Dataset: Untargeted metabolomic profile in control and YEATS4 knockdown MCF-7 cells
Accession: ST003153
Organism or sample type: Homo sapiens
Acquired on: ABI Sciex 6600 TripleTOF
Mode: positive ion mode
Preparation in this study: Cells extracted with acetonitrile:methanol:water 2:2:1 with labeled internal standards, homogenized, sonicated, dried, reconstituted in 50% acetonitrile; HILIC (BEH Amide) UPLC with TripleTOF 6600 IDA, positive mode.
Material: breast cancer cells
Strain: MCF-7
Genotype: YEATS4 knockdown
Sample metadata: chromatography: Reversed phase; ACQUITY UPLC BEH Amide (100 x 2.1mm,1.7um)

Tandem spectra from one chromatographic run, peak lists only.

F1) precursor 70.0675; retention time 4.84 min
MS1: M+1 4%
70.068	100
68.052	9
54.037	1
53.040	4
44.050	4
43.056	8
42.034	2
41.040	10

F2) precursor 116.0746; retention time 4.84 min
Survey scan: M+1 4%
70.071	100
68.052	2
43.056	3

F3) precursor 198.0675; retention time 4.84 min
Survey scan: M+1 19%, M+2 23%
98.979	3
70.068	100

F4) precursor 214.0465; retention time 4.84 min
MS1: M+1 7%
154.019	4
152.001	2
136.011	5
124.009	2
116.993	1
106.000	4
98.977	100
84.964	2
82.985	1
72.961	2
71.952	4
70.065	41
56.966	4
54.989	5

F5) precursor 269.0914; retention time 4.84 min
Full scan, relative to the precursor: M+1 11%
269.090	18
251.079	9
223.087	4
172.032	7
154.021	100
152.011	16
138.026	5
136.011	41
116.075	5
105.995	11
98.977	9
72.964	13
70.066	55
56.965	13

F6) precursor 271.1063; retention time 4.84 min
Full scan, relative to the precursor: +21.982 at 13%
271.106	29
172.034	29
156.037	41
154.019	100
138.024	15
136.011	76
126.026	15
116.071	15
110.031	15
98.976	36
84.961	15
72.958	15
70.066	83
56.965	48

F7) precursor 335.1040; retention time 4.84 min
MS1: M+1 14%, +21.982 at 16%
317.089	18
228.056	12
220.033	100
206.027	12
202.027	12
192.036	12
176.051	12
174.045	12
154.024	18
152.008	12
147.992	24
116.075	18
70.070	18
56.969	12

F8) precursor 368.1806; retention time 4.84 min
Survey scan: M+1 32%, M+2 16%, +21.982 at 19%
271.129	5
269.094	3
253.111	100
251.092	1
235.098	14
225.126	1
220.033	1
217.089	1
207.110	3
191.110	1
189.095	2
138.049	2
116.075	4
70.068	3

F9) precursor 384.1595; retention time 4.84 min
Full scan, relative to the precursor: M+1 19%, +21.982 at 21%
287.100	5
269.092	100
253.116	2
251.081	3
223.087	2
154.024	8
136.011	1
116.074	5
70.066	7

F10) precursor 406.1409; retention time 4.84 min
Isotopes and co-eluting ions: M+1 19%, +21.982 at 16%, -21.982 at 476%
406.137	2
309.077	7
291.076	100
287.100	3
269.092	77
251.083	3
194.018	2
172.037	2
155.103	2
154.024	3
138.056	2
116.078	4
70.065	2

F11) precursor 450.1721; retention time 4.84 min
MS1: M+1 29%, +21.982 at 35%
375.199	2
335.106	100
317.094	4
309.112	2
291.074	8
275.096	11
274.085	2
269.094	3
220.038	10
215.048	2
154.023	2
147.984	2
116.074	3
70.066	2

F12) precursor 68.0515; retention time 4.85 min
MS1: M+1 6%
68.051	100
58.493	12
57.918	12
57.761	12
56.915	12
56.693	12
54.590	12
53.643	12
53.366	12
53.011	12
52.683	12
47.026	12
42.042	12
41.040	70

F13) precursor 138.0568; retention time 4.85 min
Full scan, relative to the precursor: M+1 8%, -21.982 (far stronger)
107.885	100
94.064	100
93.040	100
71.053	100
62.976	100
60.044	86
56.986	100
51.931	86
50.080	86
49.940	86
48.965	86
44.954	86
43.018	86
41.020	100

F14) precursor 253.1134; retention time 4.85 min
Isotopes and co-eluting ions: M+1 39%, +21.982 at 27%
217.091	50
163.111	50
160.847	25
159.089	25
155.115	25
154.019	75
139.118	25
138.046	50
136.014	25
124.043	25
113.104	25
105.997	50
70.066	100
56.972	25

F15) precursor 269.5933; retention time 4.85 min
155.026	29
154.021	100
151.999	17
138.024	11
137.016	11
136.017	23
116.072	11
109.990	11
106.000	11
81.997	11
72.960	11
70.980	11
70.066	42
56.967	23

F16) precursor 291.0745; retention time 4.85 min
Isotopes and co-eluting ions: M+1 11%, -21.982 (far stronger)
172.944	25
159.032	100
154.026	50
153.081	25
136.008	25
124.038	25
122.066	25
116.084	25
114.055	25
106.005	25
98.974	25
76.885	25
70.071	25
56.965	50

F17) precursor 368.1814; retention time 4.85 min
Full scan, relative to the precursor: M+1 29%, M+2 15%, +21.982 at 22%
271.125	8
253.114	100
235.105	14
227.130	1
225.111	2
217.095	1
209.123	1
207.100	3
191.112	1
189.095	2
163.109	1
138.051	2
116.078	2
70.066	5

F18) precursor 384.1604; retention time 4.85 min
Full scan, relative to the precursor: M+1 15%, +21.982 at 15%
287.096	4
269.092	100
253.111	2
251.079	3
223.083	2
172.034	2
154.023	9
138.024	1
136.013	1
116.074	6
70.066	3

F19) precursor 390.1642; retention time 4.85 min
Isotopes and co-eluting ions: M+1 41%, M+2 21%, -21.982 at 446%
287.100	9
275.091	63
269.094	100
251.085	9
223.087	4
214.046	4
160.038	4
154.024	9
151.975	2
138.024	4
136.009	4
116.074	6
106.002	2
70.066	2

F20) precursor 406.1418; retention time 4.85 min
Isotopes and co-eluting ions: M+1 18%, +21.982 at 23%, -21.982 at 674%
309.090	4
291.074	100
275.101	2
194.026	1
138.049	1
116.074	2

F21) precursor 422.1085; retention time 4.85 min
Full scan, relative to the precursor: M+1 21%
422.106	100
325.052	18
309.087	7
307.055	11
305.071	7
291.076	43
269.090	11
259.879	4
251.223	4
246.038	4
192.011	4
174.067	4
116.071	11
71.934	4

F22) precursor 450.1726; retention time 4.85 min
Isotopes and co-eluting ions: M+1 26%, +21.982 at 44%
422.106	4
335.101	100
317.092	6
300.062	2
291.105	2
287.103	2
275.101	12
274.083	2
269.094	8
238.060	2
220.038	7
176.044	2
160.040	2
116.077	4

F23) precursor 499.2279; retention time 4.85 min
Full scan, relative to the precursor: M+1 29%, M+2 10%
422.106	3
384.159	29
377.328	3
340.095	3
335.109	10
287.098	4
270.096	1
269.934	1
269.092	100
241.302	1
220.042	3
169.106	1
138.054	1
116.080	1

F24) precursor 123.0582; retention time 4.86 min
95.067	8
81.047	71
80.052	34
78.037	8
77.043	21
68.052	8
54.036	4
53.041	8
51.007	4
43.979	4
42.036	100
41.914	4
41.030	21
40.020	4

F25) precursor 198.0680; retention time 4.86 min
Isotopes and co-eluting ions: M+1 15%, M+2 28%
152.061	11
138.069	4
134.832	4
134.064	4
108.074	7
106.068	7
104.016	4
102.094	4
98.979	100
83.002	7
77.042	4
71.954	11
70.066	55
54.986	4

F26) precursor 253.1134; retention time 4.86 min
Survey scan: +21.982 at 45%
237.819	50
235.102	50
207.104	50
156.049	25
154.024	25
138.042	75
136.007	50
124.110	25
106.003	25
98.980	75
70.065	100
63.910	25
56.968	25
56.048	25

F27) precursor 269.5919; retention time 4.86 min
172.958	10
155.024	16
154.026	51
153.011	10
152.009	16
142.005	10
137.012	16
136.007	21
116.071	16
105.997	16
83.980	10
72.959	10
70.065	100
56.965	16

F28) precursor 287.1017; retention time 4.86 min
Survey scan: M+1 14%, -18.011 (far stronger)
269.094	56
161.051	19
156.979	19
154.023	100
151.077	19
138.042	19
129.013	19
116.075	37
105.999	19
87.942	19
81.071	19
72.959	19
70.068	74
62.090	19

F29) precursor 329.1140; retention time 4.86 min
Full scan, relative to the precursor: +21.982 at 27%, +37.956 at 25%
287.105	7
271.103	9
269.087	54
251.080	7
223.085	7
214.045	100
198.067	5
196.033	7
168.038	15
156.037	5
154.021	43
136.009	11
98.985	23
70.065	42

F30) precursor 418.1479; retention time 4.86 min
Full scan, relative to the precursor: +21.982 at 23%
303.083	100
269.092	17
259.100	7
253.115	7
214.043	14
188.008	10
154.023	10
136.014	3
127.039	3
116.928	3
116.075	10
99.955	3
98.988	3
97.972	3

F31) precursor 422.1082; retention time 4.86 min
422.112	100
325.044	14
307.106	11
303.073	7
291.081	7
269.098	7
171.030	4
160.932	4
146.900	4
138.059	7
116.078	11
91.000	7
54.947	4
47.916	4

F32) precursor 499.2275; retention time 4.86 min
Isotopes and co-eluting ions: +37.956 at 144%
422.103	6
384.156	24
379.069	2
321.025	2
287.107	5
269.092	100
268.258	1
253.118	1
250.064	1
180.959	1
154.021	2
141.187	1
116.074	2
70.066	2

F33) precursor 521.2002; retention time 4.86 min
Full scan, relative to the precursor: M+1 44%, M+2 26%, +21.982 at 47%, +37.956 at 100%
521.196	12
424.132	12
422.103	8
406.125	92
384.172	12
309.089	8
291.074	100
287.098	8
274.909	8
269.092	22
208.043	8
100.043	4
70.049	4
69.069	4

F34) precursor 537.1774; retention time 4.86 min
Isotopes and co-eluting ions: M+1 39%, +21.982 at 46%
504.134	3
422.106	100
416.056	5
415.067	3
406.137	5
384.164	3
363.984	3
307.064	3
291.071	3
282.053	6
281.069	3
221.097	3
148.069	3
138.052	5

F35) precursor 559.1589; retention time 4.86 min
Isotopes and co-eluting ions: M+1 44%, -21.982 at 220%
559.154	100
422.112	17
384.161	50
330.031	3
307.838	3
287.093	5
269.092	20
235.298	3
211.160	3
185.123	3
184.080	3
160.049	3
138.057	3
112.984	3

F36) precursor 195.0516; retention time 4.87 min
178.048	50
177.108	100
154.927	50
149.111	50
136.012	50
135.106	100
124.008	100
122.071	50
113.143	50
106.003	100
96.070	50
71.953	50
70.069	50
56.968	100

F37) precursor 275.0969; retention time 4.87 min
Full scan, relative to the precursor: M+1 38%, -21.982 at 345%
251.867	50
215.048	50
186.004	25
170.057	25
169.042	50
168.040	25
160.033	25
137.011	25
132.017	25
105.989	25
104.107	25
102.976	25
99.979	50
98.976	100

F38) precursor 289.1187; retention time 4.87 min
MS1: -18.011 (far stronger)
243.062	100
206.988	100
206.011	100
190.008	86
188.010	100
172.168	100
146.922	100
142.004	100
136.075	100
110.077	100
103.928	100
70.069	100
54.969	100
50.935	100

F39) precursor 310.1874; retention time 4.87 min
269.092	92
213.131	37
189.081	46
188.079	42
171.071	100
170.068	50
154.021	75
136.011	13
126.061	13
123.077	42
122.074	51
116.077	12
98.061	14
70.066	51

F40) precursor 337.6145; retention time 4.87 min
287.105	80
269.087	80
213.131	40
189.083	60
188.079	60
172.033	40
171.072	60
170.068	80
154.023	100
140.062	40
136.009	40
123.087	40
122.079	40
70.065	60

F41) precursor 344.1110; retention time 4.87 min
327.094	24
303.085	44
188.008	33
174.995	16
168.077	16
154.024	24
150.059	100
116.077	16
104.107	8
103.923	8
98.985	98
84.974	8
71.972	8
70.066	24

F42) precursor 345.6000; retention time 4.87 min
288.065	50
188.016	25
187.046	25
152.006	50
151.049	25
150.066	100
136.042	25
124.912	25
118.070	25
116.074	50
98.985	100
88.080	25
70.065	50
56.967	25

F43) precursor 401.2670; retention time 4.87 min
401.269	100
359.251	12
271.189	25
220.039	12
175.125	31
158.092	19
156.116	19
116.077	25
112.094	6
86.101	31
72.085	6
70.068	19
60.042	6
43.921	6

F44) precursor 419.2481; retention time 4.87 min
401.277	40
304.082	100
154.023	40
149.028	40
147.116	100
129.107	60
116.075	60
98.037	20
96.085	20
85.100	40
84.085	40
72.083	60
71.089	40
57.069	20

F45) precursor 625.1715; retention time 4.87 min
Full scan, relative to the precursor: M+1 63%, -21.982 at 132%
565.189	28
551.085	14
543.186	14
536.632	14
510.227	14
510.103	100
488.136	28
419.206	14
304.077	14
275.746	14
246.194	14
160.042	14
135.111	14
86.080	14

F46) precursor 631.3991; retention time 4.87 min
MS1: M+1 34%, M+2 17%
631.394	100
620.327	13
456.090	13
341.044	6
335.054	6
308.077	6
283.137	6
262.714	6
213.136	6
169.867	6
117.074	6
94.990	6
86.081	6
83.947	6

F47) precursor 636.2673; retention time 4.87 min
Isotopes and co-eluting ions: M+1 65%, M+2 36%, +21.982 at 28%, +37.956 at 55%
631.416	29
521.202	100
406.123	72
366.942	14
357.094	14
340.336	14
293.313	14
249.302	14
204.230	14
160.903	14
160.038	29
152.035	14
91.023	14
65.906	14

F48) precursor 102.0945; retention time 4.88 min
87.071	2
86.063	2
84.040	2
74.009	2
72.044	2
60.966	5
60.045	2
59.076	7
58.067	100
57.893	2
46.999	5
43.059	2
42.036	2
41.041	5

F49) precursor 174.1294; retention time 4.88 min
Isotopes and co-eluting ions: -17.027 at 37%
174.128	11
111.054	5
101.023	5
88.088	5
87.045	93
86.061	11
83.059	5
71.064	100
70.065	58
69.034	8
57.047	8
46.065	86
45.035	8
43.016	11

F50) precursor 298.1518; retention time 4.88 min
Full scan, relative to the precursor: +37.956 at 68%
256.980	50
174.095	25
156.037	75
154.936	25
142.092	25
136.067	75
124.013	25
101.025	25
98.980	100
87.052	25
72.959	50
71.059	50
46.065	25
45.034	25

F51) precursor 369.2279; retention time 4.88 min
309.109	22
307.188	22
272.123	33
268.147	22
256.098	44
254.107	100
253.116	33
236.101	33
222.127	22
220.035	33
155.085	44
116.071	33
72.083	22
70.065	22

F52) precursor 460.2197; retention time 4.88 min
400.012	100
288.065	100
285.125	50
279.035	50
272.120	50
254.116	50
236.078	50
232.046	50
187.082	50
183.088	50
155.085	100
138.059	50
118.066	50
116.074	100

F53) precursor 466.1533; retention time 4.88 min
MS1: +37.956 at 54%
460.072	32
406.126	48
351.088	48
309.090	32
291.074	100
223.127	16
221.269	16
219.027	16
216.041	16
169.146	16
147.084	32
138.056	16
116.080	16
70.068	32

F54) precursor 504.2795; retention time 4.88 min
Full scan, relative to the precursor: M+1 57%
384.162	50
274.083	50
269.094	100
215.124	50
197.046	25
175.120	25
163.113	25
160.035	25
157.109	25
138.056	75
129.117	25
109.969	25
81.058	25
72.084	25

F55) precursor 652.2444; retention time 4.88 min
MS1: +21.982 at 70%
504.283	50
465.238	50
422.109	100
416.033	25
384.145	25
331.207	25
330.062	25
248.901	25
225.069	25
187.891	25
160.035	25
145.914	25
142.867	25
72.981	25

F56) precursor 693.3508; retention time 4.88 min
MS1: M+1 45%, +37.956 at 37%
693.354	100
633.169	17
604.303	17
568.287	17
503.258	48
485.250	17
475.253	26
418.249	17
390.151	17
160.044	9
149.022	9
136.062	9
120.880	9
114.872	9

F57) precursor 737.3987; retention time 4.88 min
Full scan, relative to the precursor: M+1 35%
737.407	100
693.369	21
400.819	11
336.977	11
270.743	11
265.278	11
246.062	11
189.836	11
161.993	11
159.197	11
142.119	11
133.124	11
107.926	11
47.920	11

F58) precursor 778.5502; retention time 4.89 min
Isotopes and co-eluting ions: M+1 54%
778.548	20
737.403	30
663.487	30
607.413	20
347.820	10
262.295	10
258.969	10
248.021	10
216.888	10
186.984	10
119.126	10
116.074	100
81.002	10
70.072	20

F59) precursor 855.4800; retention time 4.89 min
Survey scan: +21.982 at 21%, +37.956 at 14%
515.629	50
496.061	100
489.724	50
461.853	50
445.296	50
435.217	50
370.688	50
310.931	50
287.295	50
249.049	50
215.265	100
213.976	50
106.062	50
44.015	50

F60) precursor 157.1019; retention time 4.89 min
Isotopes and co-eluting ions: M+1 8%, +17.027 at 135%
157.104	4
130.070	1
116.075	5
112.103	1
111.058	1
98.980	3
84.072	1
71.953	1
70.068	100
68.053	1
54.989	1
43.056	1
42.036	8
